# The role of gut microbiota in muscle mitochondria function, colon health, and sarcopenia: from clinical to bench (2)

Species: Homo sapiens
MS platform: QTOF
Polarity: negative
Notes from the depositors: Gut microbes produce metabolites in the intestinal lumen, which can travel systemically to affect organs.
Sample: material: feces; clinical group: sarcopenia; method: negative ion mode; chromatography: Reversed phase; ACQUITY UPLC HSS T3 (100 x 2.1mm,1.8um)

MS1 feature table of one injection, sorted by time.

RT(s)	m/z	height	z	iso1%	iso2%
617	375.265	7.4e2	-	-	-
617	217.853	3.3e2	-	-	-
617	399.310	9.4e2	-	-	-
618	174.967	3.4e2	-	-	-
618	114.990	2.9e2	-	-	-
621	628.871	2.8e2	-	-	-
623	297.243	5.8e2	-	-	-
624	59.015	6.1e2	-	-	-
627	397.294	9.3e2	-	-	-
627	375.248	4.7e2	-	-	-
628	212.910	4.8e2	-	-	-
629	359.220	3.6e2	-	-	-
631	138.890	3.9e2	-	-	-
631	313.193	3.0e2	-	-	-
631	529.866	6.1e2	-	-	-
631	162.914	3.2e2	-	-	-
632	101.925	3.6e2	-	-	-
633	389.245	6.7e2	-	-	-
633	235.820	4.2e2	-	-	-
634	307.203	6.9e2	-	-	-
634	334.222	5.3e2	-	-	-
635	114.990	3.0e2	-	-	-
636	1036.991	6.7e2	-	-	-
637	786.839	3.2e2	-	-	-
637	227.201	6.8e2	-	-	-
638	255.790	5.8e2	-	-	-
638	155.865	5.5e2	-	-	-
639	235.820	2.7e2	-	-	-
641	197.963	2.7e2	-	-	-
642	600.368	2.9e2	-	-	-
643	357.279	8.6e2	-	-	-
643	786.838	3.3e2	-	-	-
644	599.365	8.2e2	-	-	-
645	654.305	4.3e2	-	-	-
648	248.908	4.6e2	-	-	-
649	253.217	3.6e2	-	-	-
653	311.168	6.8e2	-	-	-
653	253.794	6.2e2	-	-	-
653	255.791	4.5e2	-	-	-
653	325.183	3.6e2	-	-	-
653	248.904	3.5e2	-	-	-
654	114.990	3.0e2	-	-	-
654	155.865	4.1e2	-	-	-
657	241.216	5.4e2	-	-	-
657	555.282	4.5e2	-	-	-
660	786.839	3.1e2	-	-	-
662	162.914	8.0e2	-	-	-
662	499.915	6.0e2	-	-	-
662	159.919	5.8e2	-	-	-
663	138.890	6.7e2	-	-	-
663	178.843	4.4e2	-	-	-
663	83.931	3.7e2	-	-	-
663	180.842	3.5e2	-	-	-
663	391.261	1.0e3	-	-	-
663	84.939	9.0e2	-	-	-
663	340.866	6.0e2	-	-	-
663	101.925	4.5e2	-	-	-
664	258.864	7.1e2	-	-	-
664	280.236	4.5e2	-	-	-
665	113.926	5.1e2	-	-	-
665	612.893	4.1e2	-	-	-
666	199.850	5.2e2	-	-	-
670	236.816	6.5e2	-	-	-
670	634.888	5.6e2	-	-	-
674	153.868	5.3e2	-	-	-
674	255.791	3.6e2	-	-	-
676	768.861	4.2e2	-	-	-
676	253.793	5.3e2	-	-	-
678	983.989	3.6e2	-	-	-
681	325.183	7.6e2	-	-	-
681	770.861	4.3e2	-	-	-
682	268.953	9.7e2	-	-	-
683	339.199	4.1e2	-	-	-
685	146.966	3.5e2	-	-	-
686	786.839	3.4e2	-	-	-
686	469.912	3.5e2	-	-	-
687	204.970	5.8e2	-	-	-
687	363.941	8.6e2	-	-	-
688	153.868	3.5e2	-	-	-
692	174.966	3.7e2	-	-	-
693	256.236	3.2e2	-	-	-
693	355.156	8.0e2	-	-	-
693	500.912	5.3e2	-	-	-
693	138.890	4.0e2	-	-	-
694	97.931	4.0e2	-	-	-
694	159.918	3.7e2	-	-	-
694	84.939	3.4e2	-	-	-
694	113.926	3.0e2	-	-	-
694	162.913	4.5e2	-	-	-
695	216.853	2.3e2	-	-	-
696	786.838	3.6e2	-	-	-
697	983.989	3.0e2	-	-	-
698	520.908	9.3e2	-	-	-
701	138.890	3.3e2	-	-	-
701	84.939	4.9e2	-	-	-
701	325.183	3.0e2	-	-	-
702	174.967	4.1e2	-	-	-
702	379.178	6.2e2	-	-	-
702	340.866	5.4e2	-	-	-
702	317.223	3.3e2	-	-	-
703	156.944	8.4e2	-	-	-
703	243.916	4.1e2	-	-	-
703	563.100	4.5e2	-	-	-
703	79.958	2.9e2	-	-	-
704	101.925	3.1e2	-	-	-
705	162.913	3.2e2	-	-	-
708	101.925	2.8e2	-	-	-
709	563.099	4.7e2	-	-	-
709	485.281	3.8e2	-	-	-
709	217.854	3.8e2	-	-	-
710	160.938	6.9e2	-	-	-
710	97.931	5.1e2	-	-	-
710	79.958	3.1e2	-	-	-
711	393.276	8.0e2	-	-	-
711	243.916	3.1e2	-	-	-
711	612.893	4.2e2	-	-	-
712	469.911	3.4e2	-	-	-
714	284.931	7.3e2	-	-	-
714	114.990	4.0e2	-	-	-
716	786.838	3.1e2	-	-	-
719	364.938	7.4e2	-	-	-
719	650.865	6.4e2	-	-	-
721	226.978	9.0e2	-	-	-
723	339.202	3.3e2	-	-	-
724	201.905	8.7e2	-	-	-
724	485.281	5.4e2	-	-	-
725	366.225	9.7e2	-	-	-
725	97.931	5.9e2	-	-	-
725	79.958	5.3e2	-	-	-
725	84.939	3.4e2	-	-	-
725	118.969	5.6e2	-	-	-
725	198.931	5.5e2	-	-	-
726	639.555	7.4e2	-	-	-
726	276.991	3.1e2	-	-	-
726	467.277	8.0e2	-	-	-
726	509.286	7.4e2	-	-	-
726	156.990	6.9e2	-	-	-
726	138.019	5.3e2	-	-	-
726	283.258	4.2e2	-	-	-
726	337.235	3.1e2	-	-	-
727	255.232	8.4e2	-	-	-
727	279.232	6.4e2	-	-	-
727	365.031	7.5e2	-	-	-
728	269.248	3.9e2	-	-	-
728	439.236	1.0e3	-	-	-
728	201.957	8.7e2	-	-	-
728	538.995	5.3e2	-	-	-
728	254.997	4.4e2	-	-	-
729	599.004	1.0e3	-	-	-
729	503.024	4.6e2	-	-	-
729	361.988	6.5e2	-	-	-
729	756.992	5.7e2	-	-	-
729	676.989	5.1e2	-	-	-
729	412.984	4.4e2	-	-	-
729	696.982	4.1e2	-	-	-
729	618.976	4.0e2	-	-	-
729	597.223	4.0e2	-	-	-
729	774.967	3.8e2	-	-	-
730	694.959	6.5e2	-	-	-
730	129.023	5.3e2	-	-	-
730	930.959	4.8e2	-	-	-
730	634.951	4.1e2	-	-	-
730	792.940	3.8e2	-	-	-
730	649.200	2.9e2	-	-	-
730	848.957	9.5e2	-	-	-
730	632.955	8.5e2	-	-	-
730	377.966	8.2e2	-	-	-
730	238.969	7.9e2	-	-	-
730	174.993	7.7e2	-	-	-
730	334.974	7.1e2	-	-	-
730	156.982	7.1e2	-	-	-
730	790.942	6.9e2	-	-	-
730	710.937	6.1e2	-	-	-
730	554.945	5.5e2	-	-	-
730	866.929	5.2e2	-	-	-
730	396.957	4.9e2	-	-	-
730	982.902	4.4e2	-	-	-
730	570.920	4.4e2	-	-	-
730	428.962	3.8e2	-	-	-
730	177.958	3.2e2	-	-	-
731	131.972	4.8e2	-	-	-
731	202.988	3.5e2	-	-	-
731	510.906	3.1e2	-	-	-
731	474.967	9.1e2	-	-	-
731	175.963	8.7e2	-	-	-
731	414.929	8.5e2	-	-	-
731	370.918	6.7e2	-	-	-
731	190.984	4.1e2	-	-	-
731	239.945	3.8e2	-	-	-
731	236.919	2.9e2	-	-	-
732	270.974	9.6e2	-	-	-
732	413.912	6.5e2	-	-	-
732	568.927	6.2e2	-	-	-
732	386.892	5.8e2	-	-	-
732	388.888	5.8e2	-	-	-
732	415.907	5.6e2	-	-	-
732	652.923	3.7e2	-	-	-
732	476.963	3.6e2	-	-	-
732	395.940	3.6e2	-	-	-
732	368.922	8.5e2	-	-	-
732	240.968	3.1e2	-	-	-
733	379.961	8.1e2	-	-	-
733	316.978	5.4e2	-	-	-
733	221.025	3.4e2	-	-	-
733	263.035	3.3e2	-	-	-
733	381.958	5.2e2	-	-	-
733	352.942	4.4e2	-	-	-
733	395.275	3.8e2	-	-	-
734	212.927	9.6e2	-	-	-
734	231.978	4.5e2	-	-	-
734	346.878	2.8e2	-	-	-
734	107.928	2.7e2	-	-	-
734	770.861	2.7e2	-	-	-
734	143.991	3.7e2	-	-	-
734	467.277	3.0e2	-	-	-
735	204.000	9.5e2	-	-	-
735	372.885	4.5e2	-	-	-
735	370.889	4.3e2	-	-	-
735	101.002	3.9e2	-	-	-
735	176.985	6.6e2	-	-	-
736	212.902	6.0e2	-	-	-
736	103.977	5.5e2	-	-	-
736	352.917	9.5e2	-	-	-
736	197.962	4.1e2	-	-	-
736	151.917	3.1e2	-	-	-
736	434.918	2.9e2	-	-	-
737	254.949	9.7e2	-	-	-
737	274.917	7.3e2	-	-	-
737	276.930	6.0e2	-	-	-
737	186.886	5.7e2	-	-	-
737	188.882	5.9e2	-	-	-
737	981.015	4.4e2	-	-	-
738	129.870	6.4e2	-	-	-
738	350.947	5.5e2	-	-	-
738	213.905	5.2e2	-	-	-
738	159.940	3.3e2	-	-	-
738	167.905	3.2e2	-	-	-
738	240.924	9.3e2	-	-	-
738	214.896	5.8e2	-	-	-
738	215.901	4.4e2	-	-	-
738	114.949	3.4e2	-	-	-
739	194.956	9.6e2	-	-	-
739	206.975	4.7e2	-	-	-
739	178.951	4.5e2	-	-	-
739	170.833	4.4e2	-	-	-
739	242.920	4.0e2	-	-	-
740	201.957	8.8e2	-	-	-
740	141.937	6.3e2	-	-	-
740	218.876	5.2e2	-	-	-
740	168.835	5.0e2	-	-	-
740	150.938	4.8e2	-	-	-
740	189.861	9.3e2	-	-	-
740	191.858	8.7e2	-	-	-
740	216.879	6.4e2	-	-	-
740	134.868	3.7e2	-	-	-
740	245.895	3.3e2	-	-	-
741	243.899	8.0e2	-	-	-
741	135.896	5.1e2	-	-	-
741	179.910	5.0e2	-	-	-
741	259.816	9.1e2	-	-	-
741	172.882	6.4e2	-	-	-
741	148.968	4.8e2	-	-	-
742	168.913	9.2e2	-	-	-
742	94.981	6.1e2	-	-	-
742	170.910	5.4e2	-	-	-
742	171.889	9.5e2	-	-	-
742	166.835	8.5e2	-	-	-
742	173.886	5.9e2	-	-	-
742	163.840	5.4e2	-	-	-
742	144.869	5.1e2	-	-	-
742	208.825	3.9e2	-	-	-
742	94.926	3.3e2	-	-	-
742	250.873	2.9e2	-	-	-
742	634.888	2.4e2	-	-	-
743	158.847	7.7e2	-	-	-
743	198.808	7.0e2	-	-	-
743	146.866	6.4e2	-	-	-
743	92.928	4.9e2	-	-	-
743	182.930	3.6e2	-	-	-
743	216.854	6.8e2	-	-	-
743	196.811	5.9e2	-	-	-
743	217.855	4.4e2	-	-	-
743	192.850	3.3e2	-	-	-
743	226.827	2.9e2	-	-	-
743	200.805	2.7e2	-	-	-
744	241.793	7.3e2	-	-	-
744	243.790	4.2e2	-	-	-
744	97.932	8.6e2	-	-	-
744	280.866	4.3e2	-	-	-
744	294.853	2.9e2	-	-	-
745	115.921	6.3e2	-	-	-
745	232.874	3.6e2	-	-	-
745	218.872	3.2e2	-	-	-
745	295.736	2.8e2	-	-	-
745	101.925	5.5e2	-	-	-
745	217.869	5.0e2	-	-	-
745	161.915	4.0e2	-	-	-
746	253.846	3.1e2	-	-	-
747	201.905	4.1e2	-	-	-
747	118.902	3.2e2	-	-	-
747	157.863	4.9e2	-	-	-
748	177.913	8.7e2	-	-	-
748	201.834	4.0e2	-	-	-
748	363.940	2.9e2	-	-	-
748	141.937	3.9e2	-	-	-
749	134.867	4.5e2	-	-	-
749	179.910	4.1e2	-	-	-
749	59.015	3.0e2	-	-	-
750	61.989	6.1e2	-	-	-
750	981.014	3.0e2	-	-	-
750	150.938	2.8e2	-	-	-
750	217.863	3.5e2	-	-	-
751	141.017	5.7e2	-	-	-
752	200.904	4.9e2	-	-	-
752	186.884	2.8e2	-	-	-
753	184.885	4.0e2	-	-	-
754	179.842	7.8e2	-	-	-
754	173.886	2.9e2	-	-	-
755	127.871	6.0e2	-	-	-
755	189.957	4.3e2	-	-	-
755	201.835	3.8e2	-	-	-
755	297.732	3.4e2	-	-	-
755	223.848	9.0e2	-	-	-
755	117.020	3.3e2	-	-	-
756	197.930	4.2e2	-	-	-
756	177.845	8.6e2	-	-	-
756	119.947	4.8e2	-	-	-
756	201.889	4.2e2	-	-	-
756	255.233	2.7e2	-	-	-
757	125.874	7.8e2	-	-	-
757	249.977	4.1e2	-	-	-
757	255.860	3.3e2	-	-	-
757	181.839	3.8e2	-	-	-
758	122.894	6.2e2	-	-	-
760	113.989	3.9e2	-	-	-
760	181.937	3.8e2	-	-	-
760	226.824	3.9e2	-	-	-
761	196.885	6.4e2	-	-	-
762	450.790	4.0e2	-	-	-
762	332.838	3.2e2	-	-	-
763	352.823	9.7e2	-	-	-
763	314.874	6.3e2	-	-	-
763	218.885	4.2e2	-	-	-
763	179.882	1.0e3	-	-	-
763	374.805	6.0e2	-	-	-
763	488.738	3.9e2	-	-	-
764	368.790	5.8e2	-	-	-
764	212.901	5.6e2	-	-	-
764	183.877	5.1e2	-	-	-
764	346.814	4.8e2	-	-	-
764	257.924	4.7e2	-	-	-
764	87.926	4.6e2	-	-	-
764	272.829	4.1e2	-	-	-
764	250.846	4.0e2	-	-	-
764	243.845	6.8e2	-	-	-
764	218.905	4.1e2	-	-	-
764	983.990	3.7e2	-	-	-
764	195.877	3.4e2	-	-	-
764	271.836	3.2e2	-	-	-
764	514.892	3.1e2	-	-	-
764	384.760	5.1e2	-	-	-
764	152.917	5.0e2	-	-	-
764	196.925	3.8e2	-	-	-
765	345.808	3.8e2	-	-	-
765	209.903	3.7e2	-	-	-
765	259.838	3.3e2	-	-	-
765	336.857	6.6e2	-	-	-
766	150.938	7.6e2	-	-	-
766	390.773	3.9e2	-	-	-
766	238.888	7.3e2	-	-	-
766	162.893	3.5e2	-	-	-
767	270.829	9.0e2	-	-	-
767	245.861	4.3e2	-	-	-
767	234.871	3.8e2	-	-	-
767	251.846	3.0e2	-	-	-
768	367.788	6.6e2	-	-	-
768	503.702	4.7e2	-	-	-
768	218.887	3.9e2	-	-	-
769	178.962	7.4e2	-	-	-
770	180.831	4.4e2	-	-	-
770	245.843	4.4e2	-	-	-
770	287.831	5.8e2	-	-	-
770	118.942	3.5e2	-	-	-
771	249.841	5.2e2	-	-	-
771	389.769	6.8e2	-	-	-
774	181.838	2.8e2	-	-	-
774	272.830	2.9e2	-	-	-
774	134.894	2.4e2	-	-	-
775	329.841	6.8e2	-	-	-
775	983.990	3.0e2	-	-	-
776	955.968	3.0e2	-	-	-
777	226.824	4.0e2	-	-	-
778	405.828	4.5e2	-	-	-
778	305.797	5.0e2	-	-	-
778	198.907	3.8e2	-	-	-
779	1036.992	3.1e2	-	-	-
779	247.866	2.7e2	-	-	-
779	200.945	3.5e2	-	-	-
780	225.929	4.4e2	-	-	-
780	223.822	4.2e2	-	-	-
